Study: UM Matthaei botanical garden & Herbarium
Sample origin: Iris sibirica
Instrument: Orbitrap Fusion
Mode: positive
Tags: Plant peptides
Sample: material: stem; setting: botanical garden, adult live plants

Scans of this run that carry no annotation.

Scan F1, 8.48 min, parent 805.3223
(186.9685 9) (191.1791 10) (199.9768 6) (204.9792 5) (205.1948 10)
(222.9927 14) (227.9716 13) (227.9951 8) (247.1688 7) (268.9979 14)
(348.9540 7) (439.3566 16) (493.2755 28) (511.2863 21) (553.2968 20)
(565.2971 15) (581.3291 5) (583.3069 14) (591.2418 5) (595.3074 5)
(625.3177 13) (643.3282 15) (661.3400 32) (684.3549 10) (705.2743 6)
(723.2849 30) (741.2956 100) (764.3117 24)

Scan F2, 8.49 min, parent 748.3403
(56.9731 3) (130.9927 4) (189.0086 4) (268.9641 8) (281.2823 4)
(286.9737 28) (304.9850 22) (559.6909 4) (645.3694 4) (663.3762 5)
(707.3164 15) (725.3222 100) (743.3275 6) (748.3387 16)

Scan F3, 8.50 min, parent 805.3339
(186.9687 10) (191.1792 9) (203.1795 4) (204.9793 5) (205.1948 10)
(222.9926 7) (227.9717 5) (227.9952 9) (247.1690 7) (261.1844 4)
(268.9976 6) (439.3565 16) (493.2757 28) (511.2864 22) (521.3075 4)
(553.2970 21) (565.2972 16) (583.3078 15) (591.2430 4) (595.3068 5)
(625.3177 13) (643.3282 16) (661.3398 32) (684.3551 9) (705.2730 6)
(723.2849 30) (741.2956 100) (764.3118 23)

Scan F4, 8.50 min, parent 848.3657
(186.9691 6) (188.9689 13) (191.1791 6) (204.9790 3) (205.1947 7)
(206.9801 3) (227.9953 4) (229.9952 5) (247.1686 4) (248.0065 3)
(261.1844 3) (439.3562 4) (440.3601 3) (493.2729 3) (495.2783 12)
(513.2879 6) (555.3002 3) (567.3014 3) (585.3120 6) (643.3134 55)
(645.3305 24) (663.3397 51) (686.3568 10) (725.2853 100) (742.2984 3)
(743.2963 36) (761.3113 8) (766.3114 21)

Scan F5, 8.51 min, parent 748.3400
(58.0547 4) (133.8946 5) (155.1831 4) (183.0858 4) (205.1947 6)
(268.9625 10) (286.9739 28) (304.9851 22) (663.3765 7) (707.3190 17)
(725.3224 100) (743.3304 10) (748.3395 20)

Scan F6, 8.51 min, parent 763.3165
(108.9086 4) (149.1322 5) (184.9736 5) (189.1644 5) (191.1799 11)
(205.1942 13) (255.8951 4) (385.4670 5) (439.3561 10) (440.3606 5)
(492.2787 16) (510.2886 21) (552.3044 17) (560.2108 6) (564.3016 7)
(582.3157 6) (590.2413 6) (594.3103 6) (605.5091 5) (608.2460 15)
(642.3297 14) (660.3481 28) (722.2892 20) (740.2990 100) (763.3198 19)

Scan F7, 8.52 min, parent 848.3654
(186.9681 7) (188.9688 13) (191.1791 7) (203.1789 3) (205.1947 8)
(227.9944 4) (229.9960 5) (247.1688 5) (248.0064 3) (439.3574 4)
(493.2759 5) (494.2779 4) (495.2784 13) (511.2894 5) (513.2916 6)
(555.3013 4) (567.2994 4) (585.3079 5) (627.3188 3) (643.3127 59)
(645.3297 24) (663.3406 47) (686.3548 8) (725.2851 100) (742.2983 5)
(743.2958 37) (761.3109 8) (766.3138 22)

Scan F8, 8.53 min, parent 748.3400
(130.8549 3) (154.8368 4) (178.0862 4) (213.7907 4) (231.0963 4)
(268.9635 4) (286.9728 24) (304.9845 16) (426.2867 4) (674.0045 5)
(707.3153 11) (725.3217 100) (743.3342 6) (748.3403 13)

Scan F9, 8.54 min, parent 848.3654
(95.0859 3) (186.9680 8) (188.9690 12) (191.1787 7) (203.1789 3)
(205.1947 7) (227.9952 6) (229.9962 5) (247.1689 4) (327.9627 4)
(439.3558 6) (493.2727 5) (494.2774 4) (495.2799 12) (511.2826 4)
(513.2896 6) (555.3006 4) (567.3022 4) (585.3099 6) (643.3135 53)
(645.3283 23) (663.3394 50) (686.3615 9) (725.2851 100) (742.2990 5)
(743.2976 42) (761.2982 7) (766.3142 19)

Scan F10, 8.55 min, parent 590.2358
(52.9677 4) (82.9322 5) (102.9807 7) (142.0402 6) (334.9278 7)
(361.0837 6) (401.1933 7) (403.2050 10) (430.2328 13) (431.2379 20)
(444.2484 9) (446.2647 47) (448.2784 22) (462.2192 22) (465.2471 7)
(478.2503 20) (479.2259 9) (480.2663 22) (492.2690 18) (494.2503 14)
(510.2821 21) (524.2592 18) (590.2347 100)

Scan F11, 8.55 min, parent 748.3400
(56.0691 4) (153.9669 5) (184.0742 5) (191.8713 5) (205.1956 6)
(268.9637 8) (286.9741 20) (304.9833 27) (308.0597 6) (378.8844 5)
(567.7011 6) (707.3173 15) (725.3228 100) (748.3397 18)

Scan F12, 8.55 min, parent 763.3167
(184.9737 10) (205.1951 13) (215.1779 7) (261.1859 7) (268.8432 5)
(373.0267 7) (439.3572 13) (492.2800 27) (508.3111 10) (510.2888 25)
(552.2979 16) (564.3086 10) (582.3111 12) (608.2462 19) (624.3237 12)
(642.3292 9) (660.3462 32) (722.2917 21) (740.2993 100) (763.3138 13)

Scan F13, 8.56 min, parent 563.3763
(59.0498 2) (82.9192 2) (87.9572 2) (95.0856 2) (96.9501 2)
(117.0656 2) (131.1066 3) (177.0882 91) (193.1189 13) (200.0495 2)
(207.0986 100) (223.1298 49) (253.1402 64) (269.1708 3) (281.1644 2)
(283.1511 22) (299.1357 2) (299.1813 6) (329.1922 19) (369.2242 4)
(409.7977 2)

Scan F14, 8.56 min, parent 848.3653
(109.1015 4) (186.9688 8) (188.9691 11) (191.1793 8) (205.1950 9)
(206.1989 4) (227.9953 4) (229.9954 4) (247.1692 6) (439.3570 5)
(440.3602 3) (493.2736 5) (495.2748 10) (513.2897 7) (555.3003 6)
(583.3104 3) (585.3136 5) (643.3130 55) (645.3290 22) (661.3348 4)
(663.3412 46) (686.3489 8) (724.2806 3) (725.2853 100) (742.2961 5)
(743.2979 45) (761.3111 8) (766.3113 20)

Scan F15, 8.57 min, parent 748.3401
(64.0440 4) (65.9322 4) (68.0642 4) (158.8805 6) (268.9637 11)
(286.9738 40) (304.9851 22) (377.2360 6) (540.3240 6) (707.3094 9)
(725.3246 100) (743.3267 7) (748.3379 9)

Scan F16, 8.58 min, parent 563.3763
(73.0996 2) (82.9245 3) (102.0413 2) (109.1016 2) (158.0911 3)
(177.0880 92) (193.1195 11) (207.0986 100) (223.1296 50) (248.1982 3)
(253.1405 70) (255.8115 3) (283.1507 24) (299.1822 6) (301.3645 3)
(329.1917 20) (369.2244 6) (394.2422 3)

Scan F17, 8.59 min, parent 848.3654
(186.9685 8) (188.9689 12) (191.1790 4) (204.9788 4) (205.1947 7)
(227.9945 4) (229.9962 4) (247.1697 6) (261.1833 5) (439.3555 7)
(493.2744 5) (494.2776 4) (495.2789 14) (511.2881 4) (513.2891 5)
(553.2986 3) (555.3020 4) (567.2963 3) (643.3123 54) (645.3286 22)
(661.3395 4) (663.3400 50) (686.3572 9) (725.2853 100) (742.3004 4)
(743.2963 42) (761.3077 7) (766.3101 18)

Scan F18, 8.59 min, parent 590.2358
(50.0436 5) (50.9388 4) (86.9346 6) (90.9859 6) (116.0119 6)
(117.9601 5) (199.0074 6) (330.7743 6) (351.8081 7) (403.2112 9)
(430.2288 8) (431.2390 17) (446.2619 36) (448.2786 23) (462.2128 12)
(465.2524 7) (478.2526 23) (480.2678 16) (492.2682 13) (494.2482 12)
(510.2797 12) (524.2582 16) (590.2354 100)

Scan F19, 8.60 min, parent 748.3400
(52.9824 4) (88.0246 5) (102.9142 6) (268.9625 10) (286.9754 31)
(304.9836 27) (392.2320 6) (504.7480 6) (601.6505 6) (663.3672 8)
(707.3174 9) (725.3218 100) (743.3251 10) (748.3364 14)

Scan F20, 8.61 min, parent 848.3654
(186.9688 6) (188.9693 10) (191.1793 4) (204.9792 3) (205.1954 7)
(206.1981 4) (229.9962 5) (247.1683 7) (261.1835 3) (399.4540 3)
(439.3560 6) (493.2776 3) (495.2787 10) (513.2875 5) (555.2986 5)
(567.3034 4) (583.3165 3) (585.3094 5) (643.3127 58) (645.3259 21)
(661.3290 5) (663.3397 44) (686.3530 5) (725.2856 100) (742.2917 5)
(743.2958 36) (761.3004 9) (766.3102 20)

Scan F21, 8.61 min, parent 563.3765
(59.0499 4) (82.9174 5) (140.8328 3) (177.0882 100) (193.1195 7)
(207.0986 98) (217.1363 4) (223.1298 49) (253.1405 62) (283.1500 18)
(299.1816 5) (329.1924 21) (334.8986 7) (334.9320 5) (334.9664 4)
(369.2240 8)

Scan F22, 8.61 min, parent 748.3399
(118.8588 6) (124.9117 5) (130.8533 5) (130.8649 5) (147.1668 6)
(205.1961 5) (250.9525 8) (267.1053 6) (268.9640 12) (286.9744 30)
(304.9850 16) (317.9194 6) (555.2228 7) (624.2121 6) (663.3702 7)
(707.3151 15) (725.3229 100) (743.3276 9) (748.3362 11)

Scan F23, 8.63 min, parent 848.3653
(70.0199 3) (88.9231 3) (186.9686 5) (188.9692 13) (191.1793 6)
(205.1956 7) (247.1689 5) (340.3060 4) (357.2924 3) (493.2736 4)
(495.2787 11) (497.2388 3) (513.2908 7) (555.3044 5) (567.2942 4)
(585.3109 5) (643.3129 46) (645.3280 21) (663.3392 53) (686.3534 5)
(725.2854 100) (742.2930 4) (743.2981 38) (761.3037 9) (761.6856 3)
(766.3119 13)

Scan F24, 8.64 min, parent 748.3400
(286.9741 23) (304.9851 17) (427.4306 7) (707.3146 9) (725.3228 100)
(743.3337 9)

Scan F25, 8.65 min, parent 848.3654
(67.0091 4) (89.9668 4) (110.0930 4) (186.9689 9) (188.9695 10)
(227.9941 4) (230.1561 4) (261.1831 5) (333.9764 5) (483.1547 5)
(495.2766 14) (585.3038 4) (627.4704 4) (643.3146 63) (645.3315 19)
(663.3399 52) (686.3619 5) (725.2858 100) (742.3022 4) (743.2975 40)
(761.3118 6) (766.3129 17)

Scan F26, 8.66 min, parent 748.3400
(53.9738 5) (286.9726 27) (304.9845 19) (352.6801 5) (707.3137 7)
(725.3242 100) (748.3397 12)

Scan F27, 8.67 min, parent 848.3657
(95.0860 5) (109.1017 6) (179.2277 5) (186.9683 7) (188.9689 7)
(227.9941 6) (334.8871 13) (334.9261 10) (493.2765 7) (495.2796 11)
(504.3833 6) (560.3679 5) (643.3130 72) (645.3267 34) (663.3436 49)
(686.3602 8) (725.2849 100) (743.2980 43) (761.3085 10) (766.3138 15)

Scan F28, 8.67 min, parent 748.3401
(106.8844 6) (197.8030 6) (205.7565 8) (286.9735 22) (304.9850 22)
(442.3375 7) (696.9170 7) (707.3118 10) (725.3246 100) (743.3178 7)
